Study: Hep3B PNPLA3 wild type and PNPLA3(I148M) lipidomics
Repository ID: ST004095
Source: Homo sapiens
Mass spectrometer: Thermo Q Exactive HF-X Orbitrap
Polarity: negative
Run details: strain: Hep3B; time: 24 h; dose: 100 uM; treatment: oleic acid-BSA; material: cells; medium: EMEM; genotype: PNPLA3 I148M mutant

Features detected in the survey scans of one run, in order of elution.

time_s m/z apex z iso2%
854 1030.5527 8.5e4 - -
854 1098.5401 6.7e4 - -
854 1591.2344 5.3e4 - -
854 1104.5558 4.6e4 - -
854 824.5808 4.2e4 - -
854 215.0922 3.9e4 - -
854 885.6283 3.8e4 - -
855 871.6160 2.4e5 - -
855 1036.5694 1.1e5 1 -
855 484.9998 9.4e4 - -
856 888.5734 1.9e5 1 30
856 956.5620 6.3e4 - -
856 271.2279 3.8e4 - -
857 743.6047 2.1e5 - -
857 965.6404 1.3e5 - -
857 509.4939 9.8e4 - -
857 647.4657 5.4e4 - -
858 874.5783 2.8e5 1 -
858 994.5982 1.6e5 1 -
858 786.5277 1.0e5 - -
859 800.6265 1.9e5 1 -
859 916.5706 1.2e5 - -
859 832.1593 9.9e4 - -
859 1617.2519 7.2e4 - -
860 823.5909 1.7e5 - -
860 764.3745 1.6e5 - -
860 836.6187 1.6e5 - -
860 344.9788 1.2e5 - -
860 825.6476 1.0e5 - -
860 688.5889 9.5e4 - -
860 1031.5567 5.9e4 - -
861 906.5468 3.1e5 1 24
861 795.6395 2.8e5 1 -
861 771.4917 1.7e5 - -
861 858.1525 7.9e4 - -
861 582.5291 6.4e4 - -
861 1542.1454 3.4e5 1 40
861 1584.1929 3.4e5 1 52
861 923.6470 3.0e5 1 -
861 988.5802 2.0e5 1 -
861 884.5589 1.5e5 1 -
861 854.5334 1.3e5 - -
861 1138.7458 1.3e5 1 -
861 495.4784 1.2e5 - -
861 963.5681 1.0e5 - -
861 968.5187 1.0e5 - -
862 1646.2313 2.5e5 1 48
862 770.9700 1.8e5 - -
862 481.3320 1.8e5 - -
862 473.2821 1.5e5 - -
862 776.8436 1.4e5 - -
862 1672.2470 1.3e5 - -
862 910.6425 1.3e5 - -
862 339.1998 1.1e5 - -
862 214.6560 9.0e4 - -
864 214.4927 3.2e5 - -
864 1620.2142 1.8e5 1 58
864 302.8308 1.5e5 - -
864 1626.1657 1.5e5 1 -
864 1538.1137 1.4e5 - -
864 850.6003 1.1e5 - -
864 281.2490 7.9e4 - -
865 799.6066 3.0e5 - -
865 796.5669 2.0e5 - -
865 751.5262 1.9e5 - -
865 839.6569 1.2e5 - -
865 948.5168 1.2e5 - -
865 1506.1446 1.2e5 1 -
865 208.1520 1.1e5 - -
865 294.1794 7.7e4 - -
866 852.6578 2.5e5 - -
866 828.5166 2.5e5 1 -
866 745.1910 2.1e5 - -
866 1555.2134 1.7e5 1 -
866 807.5554 1.1e5 - -
866 1335.8525 9.6e4 - -
866 482.3355 7.9e4 - -
867 1600.1517 2.1e5 1 -
867 612.5581 1.3e5 - -
868 739.6609 1.6e5 - -
868 776.5582 2.7e5 1 -
868 1095.8519 2.1e5 - -
868 888.5731 1.7e5 - -
868 778.5701 1.5e5 - -
868 710.6501 1.1e5 - -
868 208.1572 8.5e4 - -
869 694.5999 2.2e5 1 -
869 849.5975 1.9e5 - -
869 942.4992 1.9e5 - -
869 1449.8429 1.7e5 - -
869 1148.7687 1.1e5 - -
869 910.6430 8.6e4 - -
869 949.5212 7.2e4 - -
870 832.6822 1.3e5 - -
870 796.6400 1.1e5 - -
870 1648.2375 6.4e4 - -
871 962.5654 2.4e5 - -
871 1262.7600 8.0e4 - -
871 824.5806 6.7e4 - -
871 297.1621 6.6e4 - -
871 771.5329 6.3e4 - -
871 806.6288 4.7e4 - -
872 214.1346 1.6e5 - -
873 688.5887 1.2e5 - -
873 984.5575 5.3e4 - -
873 870.6222 4.6e4 - -
873 208.4029 4.0e4 - -
874 846.6000 2.5e5 1 32
874 946.5866 8.3e4 1 -
874 777.5499 5.9e4 - -
874 767.5431 4.8e4 - -
875 968.5827 3.1e5 1 -
875 994.5977 1.6e5 1 -
875 1714.2198 4.5e4 - -
875 963.5680 1.4e5 - -
875 611.5635 9.5e4 - -
875 917.5792 7.8e4 - -
875 845.6029 6.1e4 - -
875 828.5777 5.9e4 - -
875 689.5928 5.6e4 - -
875 752.5609 5.6e4 - -
875 855.6102 4.3e4 - -
875 890.5657 4.3e4 - -
875 884.5668 4.2e4 - -
875 1063.5898 3.9e4 - -
876 743.5427 1.1e5 - -
876 1030.5525 1.1e5 - -
876 733.5590 9.4e4 1 -
876 1098.5392 6.5e4 1 -
876 280.9829 6.2e4 - -
876 667.5137 3.7e4 - -
876 764.5233 3.7e4 - -
877 764.5593 1.6e5 1 -
877 1036.5699 1.2e5 1 -
877 970.5893 6.1e4 - -
877 1104.5571 5.6e4 - -
877 1452.8944 5.2e4 - -
877 810.5283 4.8e4 - -
877 1172.5450 4.6e4 - -
877 708.6140 4.5e4 - -
877 1008.9027 4.3e4 - -
878 965.6197 5.1e4 - -
878 865.5763 4.7e4 - -
879 862.5587 2.0e5 1 -
879 1164.7624 1.9e5 1 31
879 826.6404 1.8e5 1 -
879 930.5457 7.7e4 - -
879 852.6578 6.6e4 - -
879 650.5727 4.9e4 - -
880 736.5731 1.2e5 1 25
880 924.5292 4.7e4 - -
880 718.5651 4.5e4 - -
880 989.5845 3.7e4 - -
881 897.6316 2.0e5 1 20
881 1309.8347 7.6e4 1 -
881 214.4927 7.3e4 - -
881 668.5840 7.3e4 - -
882 1423.8280 2.0e5 1 36
882 882.6239 1.7e5 - -
882 624.5574 1.4e5 1 -
882 769.6214 1.2e5 1 -
882 864.5727 1.1e5 - -
882 778.5605 8.4e4 1 -
882 1397.8510 7.4e4 1 -
882 886.6450 5.6e4 - -
882 1407.8692 4.9e4 - -
882 1322.3282 4.7e4 1 83
882 701.5042 3.7e4 - -
882 932.5587 3.6e4 - -
883 1391.3147 4.0e4 1 -
884 223.0280 4.0e4 - -
884 1032.7210 1.4e5 1 24
884 692.5449 1.2e5 1 -
885 884.6387 3.4e5 - -
885 732.5546 1.5e5 - -
885 680.5454 5.8e4 1 -
885 1221.8020 4.5e4 - -
885 876.6232 3.7e4 - -
886 612.5575 7.9e4 1 -
888 883.6265 9.3e4 - -
889 885.6426 1.7e5 - -
889 300.0964 1.1e5 - -
889 275.0763 4.0e4 - -
891 1173.7997 8.1e4 1 -
891 629.4430 4.3e4 1 -
891 1044.8568 4.2e4 - -
892 1219.8038 1.6e5 1 -
892 1075.8836 4.1e4 - -
892 825.6357 3.6e4 - -
893 778.5752 1.5e5 1 -
893 676.5887 1.3e5 1 -
893 222.8779 1.3e5 - -
893 811.5817 1.2e5 - -
893 649.5138 1.1e5 1 -
893 1195.7690 9.8e4 1 -
893 407.1687 9.8e4 - -
893 1382.7392 9.2e4 1 -
893 219.8783 8.0e4 - -
893 216.8792 7.5e4 - -
893 829.5973 6.5e4 - -
893 224.8799 5.8e4 - -
893 1376.7200 3.8e4 1 -
894 1095.8534 2.4e5 1 27
894 1314.7517 2.3e5 1 24
894 777.6345 1.8e5 1 15
894 1168.7503 1.6e5 1 67
894 769.5715 1.3e5 - -
894 220.8771 8.1e4 - -
894 1262.7373 7.6e4 1 41
894 1308.7355 7.3e4 1 37
894 595.3253 6.3e4 1 -
894 221.8785 5.4e4 - -
894 1076.8882 5.1e4 - -
894 841.6255 4.5e4 - -
894 860.5895 4.3e4 1 -
894 839.6177 3.6e4 - -
894 657.4748 9.6e4 1 -
894 218.8775 5.3e4 - -
894 706.5615 4.8e4 - -
894 1330.7215 4.8e4 1 -
894 202.9284 3.9e4 - -
895 875.6861 1.1e5 1 22
896 1006.7042 8.3e4 1 -
896 314.1121 5.3e4 - -
896 752.5607 4.2e4 - -
896 230.9314 4.0e4 - -
897 806.6473 9.0e4 1 -
898 840.6579 8.6e4 1 -
898 782.5708 6.0e4 - -
898 774.5878 5.5e4 1 -
899 872.6834 1.1e5 1 -
899 685.5060 3.7e4 - -
900 805.6430 1.7e5 - -
900 1482.9051 1.4e5 1 32
901 1381.8569 3.3e5 1 47
901 1449.8434 8.2e4 1 44
901 1161.7359 5.1e4 1 -
902 778.5613 6.3e4 - -
902 783.6384 6.3e4 - -
903 866.6290 6.8e4 - -
903 870.5632 6.5e4 1 -
904 751.5154 7.1e4 - -
904 1194.7755 1.5e5 1 42
904 1279.8249 4.7e4 1 -
904 727.6295 4.7e4 - -
905 650.5729 5.6e4 1 -
906 1142.7339 1.2e5 1 61
906 692.5842 8.7e4 - -
906 485.4197 6.6e4 - -
906 1193.7891 5.8e4 - -
906 1272.7739 4.5e4 - -
906 217.1121 3.7e4 - -
907 1106.7560 3.1e5 1 25
907 683.5283 2.4e5 1 -
907 1204.7924 2.4e5 1 28
907 1288.7372 1.6e5 1 38
907 583.5304 7.0e4 1 -
907 297.2434 6.9e4 - -
907 1356.7229 6.8e4 1 -
907 539.5047 6.6e4 - -
907 271.2279 6.3e4 - -
907 1236.7228 6.3e4 1 -
907 309.1708 6.1e4 - -
907 566.5602 5.8e4 - -
907 455.4106 5.8e4 - -
907 465.4312 5.5e4 - -
907 1170.7571 5.5e4 - -
907 220.1466 5.2e4 - -
907 212.8815 5.2e4 - -
907 1304.7055 5.1e4 1 -
907 315.2539 5.0e4 - -
907 215.1285 4.8e4 - -
907 214.4931 4.7e4 - -
907 512.4766 4.6e4 - -
907 685.5891 4.5e4 - -
907 629.4916 4.2e4 - -
907 285.2434 3.7e4 - -
908 232.9863 2.9e5 - -
908 439.4155 2.7e5 1 -
908 523.5096 2.1e5 - -
908 709.6467 2.1e5 1 17
908 325.1842 1.8e5 1 -
908 527.4668 1.8e5 - -
908 537.5253 1.7e5 1 -
908 425.4001 1.6e5 1 -
908 911.6488 1.6e5 1 19
908 304.9139 1.6e5 - -
908 411.3844 1.3e5 1 -
908 236.1052 1.3e5 - -
908 551.5409 1.1e5 1 -
908 221.1544 9.3e4 - -
908 565.5566 8.7e4 - -
908 239.0923 6.6e4 - -
908 715.5520 6.6e4 - -
908 579.5721 6.2e4 - -
908 210.8836 6.2e4 - -
908 852.5746 6.0e4 - -
908 211.0972 5.8e4 - -
908 255.2329 5.6e4 - -
908 488.8935 5.2e4 - -
908 242.1760 5.0e4 - -
908 283.1915 4.5e4 - -
908 567.5366 4.2e4 - -
908 593.5881 4.0e4 - -
908 699.6050 3.8e4 - -
908 1282.7184 3.8e4 1 -
909 509.4938 3.2e5 1 -
909 481.3323 2.6e5 1 -
909 226.9655 2.5e5 - -
909 452.9227 1.8e5 - -
909 682.5282 1.7e5 - -
909 277.1444 1.5e5 - -
909 499.4354 1.4e5 - -
909 368.9616 1.3e5 - -
909 1260.0578 1.2e5 1 43
909 473.2823 1.2e5 1 -
909 339.1998 1.2e5 - -
909 555.4987 1.1e5 1 -
909 288.9366 1.0e5 - -
909 846.6695 8.9e4 1 -
909 297.1529 8.6e4 - -
909 299.2591 8.5e4 - -
909 757.6468 8.4e4 - -
909 204.9700 8.4e4 - -
909 727.5998 7.7e4 1 -
909 733.5239 7.7e4 - -
909 395.3893 7.6e4 - -
909 283.2644 7.5e4 - -
909 313.2384 7.4e4 - -
909 1007.8979 6.6e4 - -
909 508.8759 5.9e4 - -
909 513.4513 5.6e4 - -
909 493.4628 5.5e4 - -
909 430.9295 5.3e4 - -
909 243.1600 5.0e4 - -
909 383.3533 4.9e4 - -
909 462.8797 4.9e4 - -
909 681.6168 4.2e4 - -
909 497.4395 4.1e4 - -
909 479.4470 3.9e4 - -
909 369.3375 3.8e4 - -
909 534.8876 3.8e4 - -
910 701.5842 2.5e5 1 -
910 311.1687 2.3e5 1 -
910 228.9055 2.1e5 - -
910 754.5759 1.6e5 1 -
910 397.3686 1.3e5 1 -
910 203.0597 1.0e5 - -
910 214.4900 8.6e4 - -
910 511.4733 8.4e4 - -
910 332.9219 8.3e4 - -
910 300.9744 8.3e4 - -
910 336.9418 8.1e4 - -
910 979.6353 6.7e4 1 -
910 269.2123 6.5e4 - -
910 311.2228 5.8e4 - -
910 773.6417 5.5e4 - -
910 281.2487 5.5e4 - -
910 1340.0672 5.5e4 1 -
910 238.9317 5.1e4 - -
910 306.9191 5.0e4 - -
910 334.9972 4.9e4 - -
910 576.8636 4.7e4 - -
910 796.4130 4.7e4 - -
910 228.9633 4.6e4 - -
910 285.9087 4.6e4 - -
910 424.9113 4.4e4 - -
910 333.9380 4.3e4 - -
910 257.1759 4.0e4 - -
910 398.9118 3.8e4 - -
910 466.8997 3.8e4 - -
910 525.4706 3.6e4 - -
911 655.5080 2.9e5 1 37
911 446.9058 2.4e5 - -
911 264.9343 2.4e5 - -
911 702.5450 2.2e5 1 -
911 708.5470 1.8e5 - -
911 514.8930 1.7e5 - -
911 743.5951 1.6e5 1 -
911 362.9411 1.6e5 - -
911 581.5272 1.5e5 1 -
911 294.9529 1.4e5 - -
911 454.4348 1.4e5 - -
911 1314.0650 1.1e5 1 -
911 765.5703 1.0e5 1 -
911 524.5128 9.5e4 - -
911 1395.8712 9.2e4 1 32
911 666.5138 8.9e4 - -
911 372.9013 8.3e4 - -
911 440.8888 8.1e4 - -
911 582.8803 7.9e4 - -
911 400.9091 7.4e4 - -
911 404.9293 7.2e4 - -
911 906.6341 6.2e4 - -
911 285.2071 6.0e4 - -
911 611.5624 5.8e4 - -
911 394.8922 5.7e4 - -
911 367.9065 5.7e4 - -
911 814.6418 5.4e4 - -
911 348.9539 5.2e4 - -
